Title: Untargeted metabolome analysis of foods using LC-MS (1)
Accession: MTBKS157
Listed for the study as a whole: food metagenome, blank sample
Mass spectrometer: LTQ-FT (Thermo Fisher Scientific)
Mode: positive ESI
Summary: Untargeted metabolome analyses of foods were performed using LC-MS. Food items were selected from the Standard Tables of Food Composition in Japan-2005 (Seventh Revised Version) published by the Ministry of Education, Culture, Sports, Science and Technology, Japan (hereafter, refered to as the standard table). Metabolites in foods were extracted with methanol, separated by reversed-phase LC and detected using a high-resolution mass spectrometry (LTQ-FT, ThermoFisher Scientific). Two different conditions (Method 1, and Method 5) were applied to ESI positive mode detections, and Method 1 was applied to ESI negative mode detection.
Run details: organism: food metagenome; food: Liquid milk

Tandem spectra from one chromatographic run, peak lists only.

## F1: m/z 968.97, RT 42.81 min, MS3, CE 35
<pre>
860.914:100
859.521:75
933.283:70
712.606:63
412.446:60
957.397:56
925.520:51
730.090:47
872.587:35
945.984:29
907.763:28
643.312:27
489.606:17
</pre>

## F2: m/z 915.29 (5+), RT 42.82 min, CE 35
<pre>
1068.801:100
1960.444:9
1987.380:8
968.624:7
1966.059:6
1043.972:5
1977.594:5
1891.648:5
1974.738:5
1981.936:4
1059.883:4
1954.018:3
</pre>

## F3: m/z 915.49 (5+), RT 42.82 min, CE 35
<pre>
1068.918:100
1991.518:17
968.763:7
897.172:6
1044.142:5
1998.664:3
</pre>

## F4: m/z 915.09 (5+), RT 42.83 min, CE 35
<pre>
1895.502:100
1992.684:95
1997.981:69
1968.572:66
1059.862:59
1951.047:43
1957.695:42
1983.533:36
1915.388:32
1068.762:32
895.675:32
1993.303:29
1970.950:29
1074.210:28
1873.460:28
1906.992:26
896.859:25
1879.615:24
</pre>

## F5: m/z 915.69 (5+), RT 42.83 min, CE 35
<pre>
1068.983:100
1044.184:8
1988.954:6
968.829:5
897.319:4
</pre>

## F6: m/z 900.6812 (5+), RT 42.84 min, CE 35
<pre>
1068.867:100
1984.625:38
1976.373:28
968.781:17
1060.098:15
1955.675:14
1064.437:8
1909.403:7
1992.755:6
1044.154:6
1874.037:5
1982.237:5
1069.876:5
885.117:5
1994.758:5
1968.640:5
1956.286:5
1070.854:5
</pre>

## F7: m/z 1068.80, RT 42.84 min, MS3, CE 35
<pre>
1022.573:100
1026.888:50
911.901:50
915.723:41
930.151:37
968.370:37
1052.722:34
1015.953:30
1040.185:26
1048.100:26
974.884:23
908.635:23
860.653:20
1035.086:16
904.609:15
987.809:14
1028.265:12
940.890:12
</pre>

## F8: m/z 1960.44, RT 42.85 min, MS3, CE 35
<pre>
1955.684:100
1938.657:53
1937.560:18
1940.677:16
1905.716:14
1917.729:10
1795.725:8
1855.516:7
1887.026:6
1885.086:6
1903.805:5
1946.371:4
1891.271:4
1883.615:4
1950.346:4
1951.982:3
1909.500:3
</pre>

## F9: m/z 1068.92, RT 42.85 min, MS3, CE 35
<pre>
930.234:100
1053.678:37
1022.805:36
1035.003:35
1025.745:33
908.804:25
872.052:25
1048.561:23
974.880:19
1017.381:18
965.897:18
1052.573:17
880.831:15
909.717:14
1013.954:13
836.077:13
1050.546:13
944.045:13
</pre>

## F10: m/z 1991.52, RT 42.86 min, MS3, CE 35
<pre>
1974.990:100
1896.882:66
1922.278:58
1989.214:54
1943.876:40
1946.386:38
1917.753:34
1929.398:32
1985.760:26
1891.283:25
1984.096:16
1956.884:15
1965.129:14
1967.327:13
1986.769:9
1970.451:9
1983.070:8
1933.448:8
</pre>

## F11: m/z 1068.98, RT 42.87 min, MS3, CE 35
<pre>
1051.116:100
930.493:98
1022.811:83
1036.183:65
965.966:64
908.630:53
1035.012:43
921.676:42
1053.249:40
1021.833:39
710.654:36
1013.102:34
993.889:33
997.921:33
944.233:32
979.991:29
864.693:29
1007.241:28
</pre>

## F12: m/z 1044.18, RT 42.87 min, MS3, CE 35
<pre>
1010.489:100
932.011:53
1020.583:35
862.472:20
309.667:19
1030.065:17
585.152:14
1024.517:11
1032.298:11
509.185:11
969.003:10
526.731:6
370.198:5
855.592:4
</pre>
